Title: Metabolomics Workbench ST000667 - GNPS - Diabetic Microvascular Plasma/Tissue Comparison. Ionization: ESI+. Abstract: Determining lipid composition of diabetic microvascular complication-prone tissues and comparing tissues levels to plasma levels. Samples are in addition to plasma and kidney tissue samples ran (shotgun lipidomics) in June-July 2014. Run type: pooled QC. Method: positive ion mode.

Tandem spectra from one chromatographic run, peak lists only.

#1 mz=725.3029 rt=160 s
{"masses": [116.9673, 195.0363, 393.0819, 525.1805, 526.1624, 581.2430, 582.2457, 637.2963, 638.2929, 656.2936, 656.7771, 656.8025, 659.2850, 665.3219, 665.7761, 665.8026, 686.2964, 686.7795, 686.8064, 694.8044, 695.3004, 725.2998],
 "heights": [73, 999, 66, 65, 59, 157, 62, 283, 213, 55, 108, 41, 238, 78, 87, 37, 53, 154, 59, 144, 385, 547]}

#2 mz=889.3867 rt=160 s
{"masses": [59.0634, 195.0357, 253.0880, 695.3526, 889.3881],
 "heights": [77, 290, 999, 275, 260]}

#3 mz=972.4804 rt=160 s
{"masses": [525.1776, 581.2411, 637.3019, 654.3291, 972.4780],
 "heights": [30, 196, 999, 356, 202]}

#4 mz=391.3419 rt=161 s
{"masses": [89.0646, 107.0698, 113.1341, 133.0875, 149.0235, 167.0372, 177.1136, 195.0361, 195.1236, 197.0371, 251.0507, 279.1617, 342.2903],
 "heights": [311, 58, 79, 265, 535, 132, 49, 143, 999, 104, 265, 31, 137]}

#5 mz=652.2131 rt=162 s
{"masses": [579.2134, 591.8033, 635.2298, 635.2843, 637.3062, 637.3266, 643.3096, 644.3344, 652.2056],
 "heights": [72, 94, 32, 999, 43, 32, 65, 54, 88]}

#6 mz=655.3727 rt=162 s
{"masses": [337.0237, 393.0864, 394.0900, 525.1789, 526.1818, 581.2407, 582.2428, 637.3032, 638.3047],
 "heights": [41, 46, 38, 79, 139, 182, 372, 142, 999]}

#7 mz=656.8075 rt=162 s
{"masses": [526.1826, 527.1823, 581.2399, 582.2432, 583.2462, 637.3019, 638.3054, 639.3095, 656.8089],
 "heights": [63, 99, 83, 125, 451, 191, 37, 999, 38]}

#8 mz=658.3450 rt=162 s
{"masses": [527.1851, 528.1888, 529.1912, 581.2378, 582.2464, 583.2463, 584.2504, 585.2520, 637.3033, 638.3065, 639.3059, 640.3154, 641.3130, 655.3331, 658.3378],
 "heights": [32, 48, 41, 54, 53, 72, 153, 291, 85, 132, 143, 119, 999, 34, 163]}

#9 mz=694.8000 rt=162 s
{"masses": [525.1830, 579.5341, 581.2399, 634.4384, 637.3033, 656.2812, 665.2797, 677.3887, 686.2883, 694.8054],
 "heights": [65, 999, 240, 78, 509, 77, 53, 99, 156, 269]}

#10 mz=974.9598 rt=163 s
{"masses": [581.2408, 637.3033, 638.3077, 639.3083, 640.3106, 654.3291, 656.3370, 659.2852, 966.4459, 974.9547],
 "heights": [152, 999, 180, 168, 83, 174, 35, 715, 46, 551]}

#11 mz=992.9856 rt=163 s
{"masses": [581.2361, 637.3030, 654.3277, 659.2811, 695.3546, 992.9969],
 "heights": [139, 999, 180, 45, 803, 102]}

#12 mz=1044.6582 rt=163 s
{"masses": [195.1226, 391.3429, 408.3659, 637.3082, 974.9253, 975.9409, 984.5211, 1014.4567, 1044.6503],
 "heights": [166, 377, 999, 63, 127, 35, 55, 59, 117]}

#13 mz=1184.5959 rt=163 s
{"masses": [397.1995, 411.1792, 531.2728, 548.2976, 637.3032, 1184.5923],
 "heights": [54, 30, 999, 107, 79, 388]}

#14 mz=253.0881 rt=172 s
{"masses": [59.0633, 114.9533, 116.9680, 134.9780, 152.9904, 195.0368, 253.0907],
 "heights": [371, 42, 714, 70, 44, 999, 114]}

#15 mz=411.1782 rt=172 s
{"masses": [133.0647, 149.0248, 150.0249, 217.0173, 231.0713, 232.9881, 244.9810, 250.9939, 293.0062, 394.2368],
 "heights": [137, 59, 49, 999, 61, 55, 50, 38, 55, 72]}

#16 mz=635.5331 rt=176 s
{"masses": [59.0637, 97.0768, 184.0791, 337.2020, 337.2235, 355.2150, 373.2254, 419.1852, 419.1953, 419.2205, 515.3337, 523.9662, 532.2657, 539.9842, 553.2386, 553.2621, 575.1984, 617.5021, 618.1511, 618.1910, 618.4932, 635.5305],
 "heights": [218, 53, 28, 40, 38, 525, 286, 43, 26, 26, 85, 38, 39, 39, 148, 446, 40, 31, 31, 73, 42, 999]}

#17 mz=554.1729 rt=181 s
{"masses": [73.0487, 207.0324, 223.0643, 225.0430, 266.9998, 281.0519, 285.0104, 297.0832, 299.0612, 341.0184, 355.0708, 371.1019, 445.1200, 519.1385, 537.1496, 554.1758],
 "heights": [37, 99, 387, 51, 220, 291, 63, 92, 56, 46, 918, 999, 37, 61, 105, 198]}

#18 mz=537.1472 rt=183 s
{"masses": [73.0484, 207.0340, 211.0156, 223.0642, 229.0321, 265.0213, 266.9992, 268.9772, 281.0523, 285.0154, 299.0621, 341.0168, 355.0696, 371.1023, 372.9397, 416.9924, 481.1586, 504.1121],
 "heights": [31, 66, 32, 203, 43, 31, 201, 34, 194, 59, 64, 70, 982, 999, 55, 30, 73, 33]}

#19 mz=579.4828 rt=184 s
{"masses": [59.0612, 151.1089, 161.0934, 171.0974, 195.0449, 263.2322, 279.2340, 281.2294, 414.9991, 417.3686, 519.1613, 519.2593, 519.3285, 525.4608, 534.2778, 543.4704, 544.0641, 561.4854],
 "heights": [113, 33, 67, 55, 75, 44, 36, 95, 77, 33, 49, 99, 49, 90, 203, 359, 38, 999]}

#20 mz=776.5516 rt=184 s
{"masses": [133.0854, 177.0909, 184.0733, 195.0372, 237.0833, 479.1592, 531.2738, 532.2616, 532.2833, 591.2589, 591.2932, 591.3303, 636.4769, 647.3235, 656.3521, 714.2042, 716.2254, 716.3292, 716.4099, 732.3774, 758.5284, 776.5506],
 "heights": [11, 88, 49, 27, 37, 13, 17, 18, 14, 33, 41, 33, 54, 15, 35, 12, 28, 12, 21, 28, 12, 999]}

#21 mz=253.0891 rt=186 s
{"masses": [59.0634, 88.9380, 114.9538, 116.9685, 134.9781, 152.9888, 195.0362, 253.0861],
 "heights": [387, 50, 36, 781, 64, 33, 999, 107]}

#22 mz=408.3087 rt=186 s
{"masses": [81.0203, 108.0407, 149.0265, 150.0913, 164.1010, 178.1208, 192.1397, 195.1246, 206.1501, 220.1709, 221.1747, 222.1839, 236.1652, 248.1631, 249.1824, 250.1771, 266.1711, 362.3086, 373.3166, 406.2928, 408.3079],
 "heights": [85, 60, 66, 35, 97, 152, 95, 70, 114, 75, 804, 54, 88, 91, 45, 999, 369, 137, 56, 253, 924]}

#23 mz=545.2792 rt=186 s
{"masses": [165.0326, 183.0405, 229.0022, 379.1090, 435.1696, 545.2758],
 "heights": [41, 167, 338, 120, 999, 368]}

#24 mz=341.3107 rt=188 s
{"masses": [59.0629, 85.0654, 152.0648, 158.9962, 165.0728, 214.9580, 228.0998, 229.0356, 239.0050, 259.0639, 265.0653, 280.9457, 281.2486, 323.2282, 324.9864, 324.9966],
 "heights": [999, 72, 65, 42, 35, 38, 39, 65, 54, 58, 61, 32, 52, 44, 47, 35]}

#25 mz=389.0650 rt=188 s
{"masses": [116.9682, 134.9785, 195.0363, 371.0560, 389.0634],
 "heights": [319, 42, 999, 170, 60]}

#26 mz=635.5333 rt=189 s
{"masses": [59.0630, 119.0853, 237.0789, 237.0923, 297.1121, 337.2071, 353.1952, 355.2214, 356.0663, 373.2305, 419.1754, 441.3461, 511.1014, 553.2609, 553.2939, 575.1112, 575.1383, 575.2601, 577.3743, 618.1783, 618.2064, 635.5319],
 "heights": [166, 10, 35, 7, 12, 17, 65, 189, 9, 152, 16, 49, 33, 194, 16, 11, 50, 22, 11, 41, 23, 999]}

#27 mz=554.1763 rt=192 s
{"masses": [207.0321, 223.0639, 225.0453, 266.9989, 281.0517, 285.0114, 297.0831, 299.0608, 341.0194, 355.0699, 371.1008, 429.0850, 445.1227, 519.1387, 537.1473, 554.1777],
 "heights": [65, 261, 43, 165, 199, 40, 54, 45, 43, 683, 999, 31, 34, 59, 92, 165]}

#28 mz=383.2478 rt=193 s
{"masses": [323.2254, 341.2352, 383.2523],
 "heights": [999, 313, 184]}

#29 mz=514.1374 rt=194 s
{"masses": [135.0618, 137.0342, 197.0784, 324.9958, 326.9598, 329.0203, 341.0121, 341.0312, 342.9971, 359.0270, 387.0046, 403.0335, 419.0566, 421.0459, 436.0857, 471.2801, 479.0963, 497.1066, 514.1414],
 "heights": [416, 47, 163, 97, 33, 109, 255, 92, 70, 98, 59, 999, 274, 287, 50, 52, 643, 267, 274]}

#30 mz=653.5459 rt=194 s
{"masses": [59.0632, 219.1717, 309.1999, 367.2852, 368.2882, 368.3179, 369.2820, 373.1886, 391.1958, 401.2935, 419.2809, 457.2014, 515.3848, 526.0137, 533.2273, 593.4038, 615.1589, 616.1727, 636.3074, 636.3939, 637.3110, 653.5374],
 "heights": [126, 78, 38, 145, 154, 23, 57, 40, 23, 121, 24, 25, 79, 27, 27, 22, 86, 101, 65, 22, 37, 999]}

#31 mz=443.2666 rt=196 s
{"masses": [309.2115, 323.2247, 327.2221, 341.2355, 383.2472, 401.2530, 443.2658],
 "heights": [294, 999, 132, 385, 172, 49, 283]}

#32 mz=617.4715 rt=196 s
{"masses": [119.0853, 219.1752, 281.2607, 282.2433, 300.2655, 337.2368, 339.2488, 499.1510, 558.1680, 564.4965, 582.1057, 600.3589, 600.5068, 615.1823, 617.4739],
 "heights": [7, 38, 18, 20, 8, 90, 8, 17, 143, 7, 11, 11, 18, 15, 999]}

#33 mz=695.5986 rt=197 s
{"masses": [351.3091, 580.5349, 635.4496, 695.6008],
 "heights": [999, 57, 40, 255]}

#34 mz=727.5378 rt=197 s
{"masses": [309.2094, 323.2253, 327.2211, 341.2362, 383.2506, 443.2661, 607.4971, 625.5132, 667.5174, 685.5350, 727.5408],
 "heights": [130, 167, 45, 79, 99, 242, 274, 31, 999, 36, 61]}

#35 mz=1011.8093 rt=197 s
{"masses": [309.2113, 667.5168, 685.5238, 727.5390, 951.7850, 1011.8078],
 "heights": [31, 999, 32, 110, 73, 800]}

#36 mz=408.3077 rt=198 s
{"masses": [81.0203, 94.0272, 136.0752, 149.0244, 150.0880, 164.1040, 178.1188, 192.1352, 206.1514, 220.1666, 221.1747, 221.1966, 222.1835, 248.1647, 249.1689, 250.1778, 266.1742, 278.2065, 294.1670, 362.3036, 391.2911, 408.3061],
 "heights": [173, 90, 56, 52, 105, 96, 121, 84, 154, 100, 924, 38, 77, 63, 63, 999, 310, 137, 42, 249, 52, 532]}

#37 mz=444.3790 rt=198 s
{"masses": [59.0630, 310.2113, 323.2224, 324.2324, 341.2368, 342.2445, 383.2412, 384.2477, 384.2671, 402.2675, 426.2712, 444.3802],
 "heights": [801, 70, 113, 355, 55, 171, 32, 83, 32, 30, 29, 999]}

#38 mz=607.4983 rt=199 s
{"masses": [59.0641, 165.0908, 217.0184, 301.1418, 323.2250, 323.2673, 341.2408, 412.0487, 413.2656, 413.3287, 431.3804, 431.3997, 443.1889, 443.2766, 547.1594, 547.2587, 549.3486, 571.4850, 572.4741, 590.4524, 605.5374, 607.4988],
 "heights": [77, 130, 70, 41, 821, 42, 508, 48, 96, 64, 104, 57, 50, 66, 55, 147, 37, 38, 75, 38, 39, 999]}

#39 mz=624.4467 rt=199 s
{"masses": [165.0908, 431.3880, 607.4177, 624.4428],
 "heights": [385, 999, 133, 556]}

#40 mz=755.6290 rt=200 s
{"masses": [217.0191, 219.1735, 329.2489, 411.0453, 411.2457, 429.0307, 471.2585, 561.4686, 598.4026, 669.4876, 695.4954, 695.5162],
 "heights": [464, 192, 139, 999, 202, 95, 66, 72, 37, 79, 351, 383]}

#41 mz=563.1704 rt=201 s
{"masses": [116.9726, 117.0088, 195.0380, 267.1219, 281.0321, 443.2842, 481.2227, 533.1539, 533.1667, 563.1705],
 "heights": [9, 95, 35, 21, 7, 115, 37, 111, 37, 999]}

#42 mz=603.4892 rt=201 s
{"masses": [59.0636, 195.0410, 217.0177, 219.1705, 221.1819, 222.1812, 250.1778, 323.2769, 408.3017, 409.3105, 439.2038, 457.2315, 478.0260, 481.2238, 483.2105, 499.3017, 543.2358, 543.2906, 543.3593, 543.3844, 585.4323, 601.4462],
 "heights": [348, 233, 873, 212, 567, 231, 391, 272, 337, 999, 874, 255, 209, 418, 236, 213, 500, 333, 306, 278, 404, 234]}

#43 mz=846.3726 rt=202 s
{"masses": [263.1245, 279.1263, 397.2013, 551.2336, 695.2712, 829.3467, 846.3771],
 "heights": [38, 96, 49, 126, 46, 999, 676]}

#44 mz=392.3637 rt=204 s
{"masses": [59.0632, 149.0226, 150.0259, 150.0414, 271.9431, 289.9485, 331.9960, 375.3427, 392.3616],
 "heights": [999, 154, 51, 45, 90, 62, 33, 59, 452]}

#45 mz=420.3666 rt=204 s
{"masses": [73.0659, 89.0627, 149.0204, 171.1408, 177.1102, 256.9468, 282.9231, 300.9619, 313.0035, 325.0460, 385.3446, 403.2445, 420.3659],
 "heights": [35, 233, 201, 107, 55, 66, 69, 143, 509, 74, 161, 743, 999]}

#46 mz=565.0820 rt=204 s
{"masses": [195.0365, 268.9532, 310.9959, 329.0069, 371.0530, 565.0767],
 "heights": [260, 41, 48, 170, 999, 93]}

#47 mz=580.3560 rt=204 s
{"masses": [116.9680, 175.1137, 184.0681, 195.0351, 219.1752, 266.9960, 355.0663, 386.2552, 524.3577, 563.2843, 580.3542],
 "heights": [41, 113, 155, 999, 111, 70, 272, 63, 98, 76, 426]}

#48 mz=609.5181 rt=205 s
{"masses": [59.0636, 193.1424, 195.0363, 292.1761, 415.1959, 415.2147, 489.3284, 528.4976, 549.2067, 549.2175, 549.2495, 574.4749, 592.5068],
 "heights": [308, 209, 135, 343, 204, 307, 111, 346, 999, 235, 470, 901, 366]}

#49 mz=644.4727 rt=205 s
{"masses": [133.0634, 159.1188, 177.0918, 195.0368, 355.0787, 415.2476, 459.2558, 459.2958, 609.5430, 644.4779],
 "heights": [52, 25, 368, 35, 38, 41, 107, 27, 12, 999]}

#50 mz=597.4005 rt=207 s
{"masses": [195.0344, 219.1742, 281.2390, 562.1429, 562.4876, 580.3793, 580.5083, 597.4043],
 "heights": [41, 999, 37, 32, 122, 80, 34, 781]}

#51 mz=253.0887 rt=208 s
{"masses": [59.0634, 88.9379, 116.9685, 134.9780, 152.9890, 195.0362, 253.0916],
 "heights": [411, 31, 719, 59, 31, 999, 104]}

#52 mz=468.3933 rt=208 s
{"masses": [64.9796, 133.0811, 195.1184, 283.1762, 306.2684, 342.9989, 343.0107, 349.2370, 370.1761, 433.0905, 433.3957, 451.3428, 451.3691, 451.3968, 451.4523, 468.3882],
 "heights": [55, 79, 72, 957, 60, 95, 64, 129, 132, 447, 667, 37, 183, 110, 146, 999]}

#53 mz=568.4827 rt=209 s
{"masses": [89.0595, 133.0836, 161.0955, 177.1119, 265.2141, 279.2285, 284.3025, 301.0608, 313.3180, 327.2086, 357.3265, 373.1024, 415.3681, 487.4550, 497.4133, 497.4346, 515.4509, 533.1681, 533.4563, 551.4533, 551.4760, 568.4778],
 "heights": [39, 28, 48, 41, 102, 85, 70, 42, 25, 116, 26, 40, 35, 57, 23, 182, 140, 96, 639, 387, 114, 999]}

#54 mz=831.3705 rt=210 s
{"masses": [116.9691, 184.0733, 195.0358, 581.2767, 618.9789, 619.0134, 637.3420, 771.3558, 771.4028, 813.0170, 831.3623],
 "heights": [32, 29, 326, 17, 17, 63, 195, 34, 19, 42, 999]}

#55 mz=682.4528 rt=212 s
{"masses": [59.0632, 119.0853, 133.0656, 235.1487, 237.1635, 251.1387, 411.1736, 411.1840, 429.0888, 531.2745, 608.2522, 609.2784, 622.1874, 622.2106, 622.2788, 622.3426, 637.3387, 647.1622, 647.2355, 665.3420, 665.4435, 682.4522],
 "heights": [172, 56, 72, 28, 24, 29, 40, 30, 25, 184, 78, 25, 48, 45, 45, 28, 23, 23, 23, 361, 41, 999]}

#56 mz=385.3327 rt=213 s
{"masses": [59.0632, 83.0508, 101.0581, 109.0994, 133.1000, 135.1135, 191.1574, 195.0341, 217.0192, 368.3586, 368.3876, 385.3318],
 "heights": [235, 28, 21, 87, 24, 24, 29, 44, 46, 289, 60, 999]}

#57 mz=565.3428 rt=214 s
{"masses": [116.9677, 134.9760, 195.0355, 266.9964, 268.0025, 279.1217, 310.9998, 329.0120, 355.0710, 356.0693, 371.0553, 453.1246, 509.1854, 530.1743, 548.1815, 565.3453],
 "heights": [56, 40, 754, 37, 58, 40, 44, 137, 132, 252, 999, 63, 73, 217, 163, 91]}

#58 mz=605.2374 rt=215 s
{"masses": [59.0637, 217.0173, 355.0669, 356.0565, 376.9326, 377.0847, 411.0507, 605.2291],
 "heights": [194, 999, 266, 48, 100, 50, 643, 347]}

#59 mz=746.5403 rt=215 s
{"masses": [133.0670, 133.0813, 177.0918, 184.0754, 431.0719, 547.3077, 686.3276, 728.5211, 728.5466, 729.3053, 729.3428, 746.5420],
 "heights": [25, 11, 142, 75, 13, 7, 16, 200, 8, 17, 65, 999]}

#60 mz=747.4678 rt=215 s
{"masses": [59.0628, 107.0616, 163.1118, 184.0725, 248.1094, 276.0993, 382.1419, 400.1532, 438.1954, 506.1929, 553.2346, 553.2680, 558.9730, 560.4521, 562.2563, 600.3093, 618.3145, 674.3783, 729.5262, 730.4261, 730.4609, 747.4661],
 "heights": [38, 36, 49, 44, 34, 105, 38, 102, 63, 432, 56, 61, 41, 41, 465, 75, 999, 345, 159, 218, 183, 641]}

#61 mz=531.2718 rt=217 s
{"masses": [119.0856, 133.0647, 235.1457, 243.1007, 263.1274, 307.1177, 390.9713, 397.1987, 411.1851, 417.3708, 531.2732],
 "heights": [545, 144, 28, 36, 43, 67, 33, 103, 51, 75, 999]}

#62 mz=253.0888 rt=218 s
{"masses": [59.0628, 88.9376, 116.9680, 134.9783, 195.0360, 253.0883],
 "heights": [419, 31, 796, 71, 999, 108]}

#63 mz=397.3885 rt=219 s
{"masses": [59.0626, 88.0781, 101.0597, 119.0851, 149.0211, 149.0315, 150.0255, 214.9506, 216.9506, 216.9655, 217.0158, 256.9630, 274.9750, 277.0221, 295.0358, 317.0416, 337.2039, 337.2366, 356.2500, 380.2187, 380.3219, 397.3852],
 "heights": [268, 79, 106, 316, 39, 103, 129, 62, 400, 93, 125, 999, 368, 281, 109, 75, 116, 194, 80, 206, 165, 253]}
